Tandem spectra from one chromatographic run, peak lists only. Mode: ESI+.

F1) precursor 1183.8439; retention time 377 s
small (up to 10%): 744.5602, 829.5561 | medium (10 to 40%): 184.0732, 783.5667, 804.5560, 806.5706, 807.5738, 828.5515 | large (over 40%): 782.5699, 1183.8353

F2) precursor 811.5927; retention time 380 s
small (up to 10%): 185.0760, 186.0776, 187.0774, 782.5620, 783.5385, 794.5367, 809.0090 | medium (10 to 40%): 184.0725, 806.5641 | large (over 40%): 811.5900

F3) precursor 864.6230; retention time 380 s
small (up to 10%): 693.4222, 804.5190, 804.5486, 864.6207 | medium (10 to 40%): 184.0730 | large (over 40%): 806.5653

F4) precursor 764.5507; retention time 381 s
small (up to 10%): 313.2764, 758.5618 | medium (10 to 40%): 184.0727, 579.5331 | large (over 40%): 623.5016, 764.5397

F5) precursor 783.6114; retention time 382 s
small (up to 10%): 86.0973, 125.0000, 496.3393, 497.3422, 527.3314, 781.0670, 781.4026 | large (over 40%): 184.0727, 185.0757

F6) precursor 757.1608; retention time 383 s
small (up to 10%): 86.0978, 125.0005, 185.0774, 575.4846, 599.4858, 754.4973, 754.5213, 755.5574 | medium (10 to 40%): 732.5154 | large (over 40%): 184.0733

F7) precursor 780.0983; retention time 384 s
small (up to 10%): 125.0000, 185.0769, 186.0771, 597.4889, 721.4826 | large (over 40%): 184.0735, 758.5696, 759.5715, 760.5765

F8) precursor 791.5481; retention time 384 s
small (up to 10%): 124.9996, 185.0756, 606.5506 | medium (10 to 40%): 650.5213, 759.5689 | large (over 40%): 184.0731, 758.5665, 782.5680, 783.5704

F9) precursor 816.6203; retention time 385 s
small (up to 10%): 782.5750, 806.5687, 807.5817, 808.5799, 809.5904 | medium (10 to 40%): 184.0731, 816.6098 | large (over 40%): 758.5674

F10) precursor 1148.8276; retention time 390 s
small (up to 10%): 597.4887, 721.4785, 722.4811 | medium (10 to 40%): 184.0732, 759.5725, 781.5547, 782.5690, 1148.8407 | large (over 40%): 758.5650, 780.5509

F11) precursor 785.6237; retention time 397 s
small (up to 10%): 86.0973, 125.0000, 186.0776, 783.0737 | large (over 40%): 184.0725, 185.0758

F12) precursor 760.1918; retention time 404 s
small (up to 10%): 86.0972, 124.9998, 186.0780, 355.0711, 371.1026, 758.1432 | medium (10 to 40%): 185.0764 | large (over 40%): 184.0736

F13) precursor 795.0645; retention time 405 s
medium (10 to 40%): 185.0765, 758.5734, 780.5492, 781.5533 | large (over 40%): 184.0730, 784.5820, 785.5898, 786.5934, 787.5964, 795.0602

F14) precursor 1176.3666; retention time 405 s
small (up to 10%): 782.5651, 786.5991, 809.5872 | medium (10 to 40%): 184.0733, 758.5650, 759.5721, 785.5859, 808.5848, 810.6027 | large (over 40%): 784.5829

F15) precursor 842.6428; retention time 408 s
medium (10 to 40%): 184.0729 | large (over 40%): 784.5826

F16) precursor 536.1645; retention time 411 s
small (up to 10%): 221.0840 | medium (10 to 40%): 147.0661, 299.0630, 326.9667, 341.0187, 415.0376, 503.1082, 519.1404 | large (over 40%): 281.0520, 536.1660

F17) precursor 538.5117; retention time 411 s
medium (10 to 40%): 147.0655, 264.2692, 328.9635, 520.5089 | large (over 40%): 281.0520, 282.0526, 283.0494, 417.0354, 505.1065, 521.1384

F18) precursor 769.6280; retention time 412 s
small (up to 10%): 125.0001, 628.5382, 767.1380 | medium (10 to 40%): 185.0767, 760.5839, 761.5887 | large (over 40%): 184.0735

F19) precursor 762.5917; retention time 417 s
small (up to 10%): 86.0977, 124.9999, 186.0777, 760.1524 | medium (10 to 40%): 184.0728, 185.0761 | large (over 40%): 762.5851

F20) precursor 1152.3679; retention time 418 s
small (up to 10%): 758.5659, 762.5939, 785.5882 | medium (10 to 40%): 184.0727, 761.5874, 782.5635, 783.5665, 1152.3547 | large (over 40%): 760.5822, 784.5834

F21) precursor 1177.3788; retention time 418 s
small (up to 10%): 782.5705, 783.5704, 835.5891 | medium (10 to 40%): 184.0730, 761.5872, 784.5800, 810.5997, 1177.3704 | large (over 40%): 760.5819, 834.5964

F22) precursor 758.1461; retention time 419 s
small (up to 10%): 125.0001, 185.0761, 756.1532 | large (over 40%): 184.0736

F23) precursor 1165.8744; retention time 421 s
small (up to 10%): 762.5889, 784.5837, 785.5864, 786.6007, 787.6057 | medium (10 to 40%): 184.0734, 811.6033 | large (over 40%): 760.5834, 761.5865, 810.5984

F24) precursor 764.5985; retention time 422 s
small (up to 10%): 185.0759, 186.0778, 187.0808, 378.2760, 387.2888, 623.5352, 705.4789 | medium (10 to 40%): 184.0735, 579.5332 | large (over 40%): 764.5916

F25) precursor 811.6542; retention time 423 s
small (up to 10%): 86.0975, 124.9999, 524.3697, 525.3709 | medium (10 to 40%): 809.0073 | large (over 40%): 184.0726, 185.0757

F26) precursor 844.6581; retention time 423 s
small (up to 10%): 811.5995, 835.5967, 837.6041 | medium (10 to 40%): 184.0727 | large (over 40%): 786.5982

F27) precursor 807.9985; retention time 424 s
small (up to 10%): 125.0010, 185.0760, 625.5205, 749.5118, 760.5899, 761.5894 | medium (10 to 40%): 788.6021 | large (over 40%): 184.0734, 786.5977, 787.6024

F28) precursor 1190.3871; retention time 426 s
medium (10 to 40%): 184.0733, 761.5876, 787.6072, 809.5851, 811.5921 | large (over 40%): 760.5870, 786.6024, 808.5812, 810.6036, 1190.3844

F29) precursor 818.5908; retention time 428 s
small (up to 10%): 125.0000, 506.3579, 677.5419, 784.5864, 786.5975, 809.5754, 810.5971 | medium (10 to 40%): 184.0729 | large (over 40%): 760.5801, 818.5984

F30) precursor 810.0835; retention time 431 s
small (up to 10%): 125.0003, 626.5186, 750.5123, 786.6018, 787.6057, 808.0111, 808.5812, 810.0868 | large (over 40%): 184.0737

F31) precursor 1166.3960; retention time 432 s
small (up to 10%): 758.5650, 761.5912, 788.6116, 810.5929, 811.5977 | medium (10 to 40%): 184.0727, 787.6024 | large (over 40%): 760.5861, 786.5970

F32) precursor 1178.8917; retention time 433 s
small (up to 10%): 784.5785, 788.6068 | medium (10 to 40%): 184.0732, 760.5836, 761.5908, 787.6048, 810.5994, 811.6010, 1178.8815 | large (over 40%): 786.5975

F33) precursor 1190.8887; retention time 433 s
small (up to 10%): 761.5860, 811.6014 | medium (10 to 40%): 184.0726, 760.5872, 787.6041, 808.5787, 809.5855, 810.5958 | large (over 40%): 786.5986, 1190.8822

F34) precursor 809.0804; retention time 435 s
small (up to 10%): 603.5370, 626.5227 | medium (10 to 40%): 625.5171, 749.5082, 750.5073, 786.5988, 787.5986, 788.6088, 789.6078 | large (over 40%): 184.0737

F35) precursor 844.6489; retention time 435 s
small (up to 10%): 682.6284 | medium (10 to 40%): 184.0734, 844.6429 | large (over 40%): 786.5993

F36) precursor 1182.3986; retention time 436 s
small (up to 10%): 758.5776, 782.5956 | medium (10 to 40%): 184.0717, 760.5818, 768.6164, 787.5898, 788.5878, 808.5712, 810.5938 | large (over 40%): 786.6066

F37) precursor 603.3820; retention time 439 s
large (over 40%): 279.1197, 586.4412

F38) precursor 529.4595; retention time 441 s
small (up to 10%): 369.3563, 417.3362 | medium (10 to 40%): 161.0971, 203.1095, 217.1465, 219.1742, 235.1653, 473.3876, 487.4630 | large (over 40%): 529.4645

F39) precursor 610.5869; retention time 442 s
small (up to 10%): 313.2690, 314.2731, 534.5268 | medium (10 to 40%): 59.0625, 336.2644, 337.2721, 340.3083, 593.5033 | large (over 40%): 575.4970, 610.5880

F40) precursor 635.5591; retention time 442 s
small (up to 10%): 261.2227, 262.2260, 335.2600, 336.2608, 339.2898, 340.2938 | medium (10 to 40%): 337.2741, 338.2771 | large (over 40%): 600.5059, 618.5169

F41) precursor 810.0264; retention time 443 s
small (up to 10%): 125.0001, 185.0763, 626.5239, 750.5143, 786.5977, 787.6062, 788.6064, 789.6051, 808.0228 | large (over 40%): 184.0733

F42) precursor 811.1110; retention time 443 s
small (up to 10%): 86.0971, 125.0000, 185.0767, 786.6029, 787.6050, 808.5815, 809.5881 | large (over 40%): 184.0732

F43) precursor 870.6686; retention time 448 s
medium (10 to 40%): 184.0732 | large (over 40%): 812.6145

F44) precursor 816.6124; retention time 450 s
small (up to 10%): 185.0761, 186.0778, 187.0800, 633.5251, 675.5850, 757.5135, 812.6227 | medium (10 to 40%): 184.0734, 758.5715 | large (over 40%): 816.6230

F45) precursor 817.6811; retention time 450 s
small (up to 10%): 185.0784, 186.0771, 465.3478, 634.5319, 758.5968, 787.6267 | medium (10 to 40%): 758.5135 | large (over 40%): 184.0735, 759.5815, 759.6387

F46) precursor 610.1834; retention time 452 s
small (up to 10%): 326.9680, 400.9850, 415.0363, 489.0570, 577.1274 | medium (10 to 40%): 221.0848, 266.9996, 281.0517 | large (over 40%): 355.0707, 610.1824

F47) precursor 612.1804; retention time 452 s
small (up to 10%): 221.0844, 266.9987, 268.9969, 281.0514, 283.0490, 402.9852 | medium (10 to 40%): 355.0698, 356.0708, 357.0684 | large (over 40%): 612.1819

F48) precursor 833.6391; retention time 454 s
small (up to 10%): 184.0741, 746.6065, 775.6074, 812.6319 | medium (10 to 40%): 650.5850, 774.5762 | large (over 40%): 833.6493

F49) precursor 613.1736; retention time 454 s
small (up to 10%): 221.0838, 222.0847, 267.9991, 268.9979, 282.0546, 355.0710 | medium (10 to 40%): 356.0729, 357.0696, 358.0688 | large (over 40%): 613.1828

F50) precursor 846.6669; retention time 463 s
medium (10 to 40%): 184.0727 | large (over 40%): 788.6136

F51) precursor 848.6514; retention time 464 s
small (up to 10%): 789.6155 | medium (10 to 40%): 184.0732, 790.6196 | large (over 40%): 848.6506

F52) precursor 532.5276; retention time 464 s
small (up to 10%): 115.0225, 333.3021, 347.2229, 515.3542 | medium (10 to 40%): 133.0867, 143.0177, 329.2167 | large (over 40%): 151.0973, 515.4124, 532.5249

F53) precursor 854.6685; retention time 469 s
small (up to 10%): 794.5908, 794.6287, 795.6058, 823.6024 | medium (10 to 40%): 184.0730 | large (over 40%): 796.6173, 854.6635

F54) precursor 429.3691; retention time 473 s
small (up to 10%): 137.0939, 163.1116, 177.0898, 191.1085, 205.1227, 369.0684, 411.3551 | medium (10 to 40%): 165.0903, 219.1363 | large (over 40%): 429.3710

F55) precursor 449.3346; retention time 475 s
small (up to 10%): 162.9450, 180.9605 | medium (10 to 40%): 410.3074, 419.8148 | large (over 40%): 59.0628, 419.3163, 449.3392

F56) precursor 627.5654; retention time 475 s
small (up to 10%): 327.2350, 466.4027, 577.5303 | medium (10 to 40%): 59.0621, 356.2904, 437.3631, 592.5315 | large (over 40%): 627.5595

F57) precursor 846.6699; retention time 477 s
small (up to 10%): 663.5705, 684.6339, 759.5641, 787.5590 | medium (10 to 40%): 184.0732 | large (over 40%): 788.6155

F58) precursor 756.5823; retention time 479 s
small (up to 10%): 184.0737, 322.3446, 335.3360, 369.3405, 460.2873, 615.5680, 669.4957 | medium (10 to 40%): 337.2737, 420.3242 | large (over 40%): 756.5776

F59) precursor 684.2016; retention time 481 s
small (up to 10%): 207.0321, 221.0840, 266.9987, 281.0511, 359.0291, 400.9850 | medium (10 to 40%): 341.0180, 355.0701, 429.0880 | large (over 40%): 684.1995

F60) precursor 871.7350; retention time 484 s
small (up to 10%): 811.6508, 812.5659 | medium (10 to 40%): 184.0727, 871.7325 | large (over 40%): 813.6794

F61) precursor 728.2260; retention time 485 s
small (up to 10%): 60.0669, 184.0731, 339.2873 | medium (10 to 40%): 59.0636 | large (over 40%): 728.2246

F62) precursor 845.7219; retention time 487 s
small (up to 10%): 758.5700, 786.5427, 786.5921 | medium (10 to 40%): 184.0734 | large (over 40%): 787.6639

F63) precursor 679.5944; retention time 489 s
small (up to 10%): 369.3454, 379.2842, 662.5388 | medium (10 to 40%): 380.2842, 404.8102, 405.3099, 413.3137, 413.8082, 518.4137 | large (over 40%): 59.0628

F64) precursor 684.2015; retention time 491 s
small (up to 10%): 207.0314, 221.0847, 267.0004, 281.0511, 359.0240, 400.9855 | medium (10 to 40%): 341.0176, 355.0695, 429.0883 | large (over 40%): 684.2004

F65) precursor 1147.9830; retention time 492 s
small (up to 10%): 616.5671 | medium (10 to 40%): 553.4572, 1147.9791 | large (over 40%): 617.5098

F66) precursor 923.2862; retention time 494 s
small (up to 10%): 281.0514, 356.0716, 429.0900, 430.0911 | medium (10 to 40%): 355.0716, 371.1023, 372.1045, 445.1175, 446.1223 | large (over 40%): 923.2863

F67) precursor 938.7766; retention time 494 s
small (up to 10%): 167.0331, 279.1585, 531.4751, 851.6824 | medium (10 to 40%): 149.0236, 419.3521, 475.4130, 938.7686 | large (over 40%): 391.2839, 548.5032

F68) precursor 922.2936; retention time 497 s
small (up to 10%): 281.0513, 341.0190, 503.1071, 519.1375, 863.5889 | medium (10 to 40%): 355.0696, 371.1015, 429.0891, 445.1194 | large (over 40%): 922.2866

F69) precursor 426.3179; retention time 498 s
small (up to 10%): 86.0993, 104.1124, 118.9196, 288.9297, 336.8600, 417.3081 | medium (10 to 40%): 162.9488, 264.2704, 417.3218 | large (over 40%): 426.3194

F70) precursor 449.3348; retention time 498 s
small (up to 10%): 419.3085 | large (over 40%): 59.0622, 449.3383

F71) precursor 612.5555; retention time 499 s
small (up to 10%): 265.2514, 313.2625, 339.2997, 357.0663, 487.0473 | medium (10 to 40%): 313.2769, 339.2885, 457.0123, 612.5599 | large (over 40%): 577.5137

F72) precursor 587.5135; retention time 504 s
small (up to 10%): 264.2709, 265.2705, 421.3282, 552.4940 | large (over 40%): 59.0628, 587.5136

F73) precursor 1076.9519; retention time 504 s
small (up to 10%): 149.0600, 167.0703, 530.4470, 1059.9150 | medium (10 to 40%): 419.3511, 529.4623, 531.4769, 1076.9563 | large (over 40%): 475.4145, 548.5007

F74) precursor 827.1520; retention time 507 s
small (up to 10%): 278.2796, 600.6132, 613.6032, 640.5787, 640.6082, 767.5976, 797.6150, 823.6417 | medium (10 to 40%): 184.0735 | large (over 40%): 827.1554

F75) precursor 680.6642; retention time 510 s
small (up to 10%): 381.2998, 495.2686, 551.3251, 607.3896 | medium (10 to 40%): 59.0627, 383.3154, 407.3168, 575.5054, 663.4514 | large (over 40%): 680.6635

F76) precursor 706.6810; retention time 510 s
small (up to 10%): 184.0740, 409.3222, 489.4064, 517.4219, 545.4588, 573.4928, 630.6179, 647.5437 | medium (10 to 40%): 59.0625 | large (over 40%): 706.6800

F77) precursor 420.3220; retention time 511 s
small (up to 10%): 149.0249, 162.9459, 297.0192 | medium (10 to 40%): 297.0022, 312.9979, 325.0375, 325.0552, 403.1365, 411.3129 | large (over 40%): 420.3190

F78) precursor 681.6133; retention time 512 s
medium (10 to 40%): 383.3147, 384.3132, 407.3180, 408.3130, 548.4727, 552.3367, 576.5009, 608.3917 | large (over 40%): 59.0627, 664.4516

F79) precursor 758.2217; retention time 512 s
small (up to 10%): 147.0656, 221.0841, 299.0621, 355.0708, 415.0358 | medium (10 to 40%): 281.0512, 341.0183, 429.0892, 503.1070 | large (over 40%): 758.2171

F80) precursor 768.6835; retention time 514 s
small (up to 10%): 339.2856, 579.5317 | medium (10 to 40%): 88.1124, 468.3755, 495.4015, 585.5178, 709.5162, 751.6168 | large (over 40%): 184.0739, 768.6765

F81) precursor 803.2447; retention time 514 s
small (up to 10%): 59.0631, 60.0671, 125.0026, 186.0782, 516.3104, 786.6149 | medium (10 to 40%): 185.0750, 413.2668 | large (over 40%): 184.0729, 803.2414

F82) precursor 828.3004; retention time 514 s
small (up to 10%): 124.9973, 645.4711, 768.6041, 769.4586, 810.6950, 819.6740 | medium (10 to 40%): 88.1126, 185.0764, 828.3041 | large (over 40%): 184.0735

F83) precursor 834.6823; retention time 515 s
small (up to 10%): 184.0729, 361.2745, 521.4594, 573.4884, 599.4979, 651.5355, 775.5430, 775.6163 | medium (10 to 40%): 799.6801 | large (over 40%): 834.6725

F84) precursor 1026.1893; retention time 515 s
small (up to 10%): 221.0834, 594.9346, 728.9152, 742.9705, 831.0480, 1009.1594 | medium (10 to 40%): 816.9895, 905.0602, 993.1293 | large (over 40%): 1026.1871

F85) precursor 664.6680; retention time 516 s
small (up to 10%): 278.2874, 370.3543, 629.6247 | medium (10 to 40%): 59.0622, 279.2902, 496.2653, 646.6245, 646.6469 | large (over 40%): 647.5493, 664.6694

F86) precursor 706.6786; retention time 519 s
small (up to 10%): 385.3391, 409.3307, 411.3475, 547.4495, 547.4740, 573.4671, 630.6182, 689.5785 | medium (10 to 40%): 59.0624 | large (over 40%): 706.6814

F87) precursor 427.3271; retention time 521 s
small (up to 10%): 118.9214, 162.9424, 184.0720, 222.0168, 264.2671 | large (over 40%): 418.3243, 427.3285

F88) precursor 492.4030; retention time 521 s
small (up to 10%): 307.1090, 411.0963, 419.2490 | medium (10 to 40%): 251.0446, 419.2337, 492.4039 | large (over 40%): 102.1280, 363.1715, 475.2924

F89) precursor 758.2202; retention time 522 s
small (up to 10%): 184.0729, 221.0838, 299.0620, 341.0171, 355.0712, 415.0357, 429.0881 | medium (10 to 40%): 281.0508, 503.1055 | large (over 40%): 758.2183

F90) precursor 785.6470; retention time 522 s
small (up to 10%): 185.0771, 338.2692, 487.3189, 703.5516, 768.5420 | medium (10 to 40%): 515.3099 | large (over 40%): 184.0719, 785.6458

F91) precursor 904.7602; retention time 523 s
small (up to 10%): 587.4608 | medium (10 to 40%): 184.0755, 575.5012, 577.5206, 613.4802, 631.4921, 654.6180, 817.7033, 869.7211 | large (over 40%): 904.7571

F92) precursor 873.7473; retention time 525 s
small (up to 10%): 690.5817, 786.6016, 797.6827, 813.6681, 814.5810, 838.7010 | medium (10 to 40%): 184.0726 | large (over 40%): 815.6971

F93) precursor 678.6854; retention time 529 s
small (up to 10%): 580.5349, 620.6292, 643.6273, 661.5103, 676.5370 | medium (10 to 40%): 59.0622, 369.3509, 643.5508, 660.6589 | large (over 40%): 678.6824

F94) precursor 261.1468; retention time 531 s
small (up to 10%): 71.9562 | medium (10 to 40%): 99.9792, 140.0074, 159.9984, 177.0091, 201.0691 | large (over 40%): 98.9754

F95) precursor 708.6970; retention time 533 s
small (up to 10%): 409.3325, 411.3460, 435.3445, 463.3737, 491.4062, 519.4387, 575.5001, 632.6296 | medium (10 to 40%): 59.0626 | large (over 40%): 708.6923

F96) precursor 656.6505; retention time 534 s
small (up to 10%): 309.0477, 383.3162, 411.3478, 467.3930, 467.4135, 495.4447, 551.5057, 591.3745 | medium (10 to 40%): 439.3785 | large (over 40%): 656.6489

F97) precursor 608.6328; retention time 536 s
small (up to 10%): 286.3079, 340.3540, 340.3654, 590.6547 | medium (10 to 40%): 268.2998, 590.6169 | large (over 40%): 608.6284

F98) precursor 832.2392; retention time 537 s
small (up to 10%): 221.0840, 266.9992, 341.0179, 415.0362, 429.0881, 503.1047, 577.1239 | medium (10 to 40%): 281.0509, 355.0700 | large (over 40%): 832.2355

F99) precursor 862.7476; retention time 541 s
small (up to 10%): 261.2231, 545.4561, 575.4974 | medium (10 to 40%): 549.4825, 571.4659, 573.4814, 599.5010, 809.7054 | large (over 40%): 827.7095, 862.7448

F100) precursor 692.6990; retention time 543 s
small (up to 10%): 264.2692, 265.2602, 278.2790, 348.1851, 393.3078, 517.4702, 657.5975, 674.6698 | medium (10 to 40%): 59.0626 | large (over 40%): 692.6998

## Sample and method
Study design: Lipidomics of retinal exudates in Coats disease, comparing subretinal fluid and cyst/blood-derived material with plasma from patients and a control. Pooled plasma, lipid standards and experiment pools serve as quality and reference samples.
Sample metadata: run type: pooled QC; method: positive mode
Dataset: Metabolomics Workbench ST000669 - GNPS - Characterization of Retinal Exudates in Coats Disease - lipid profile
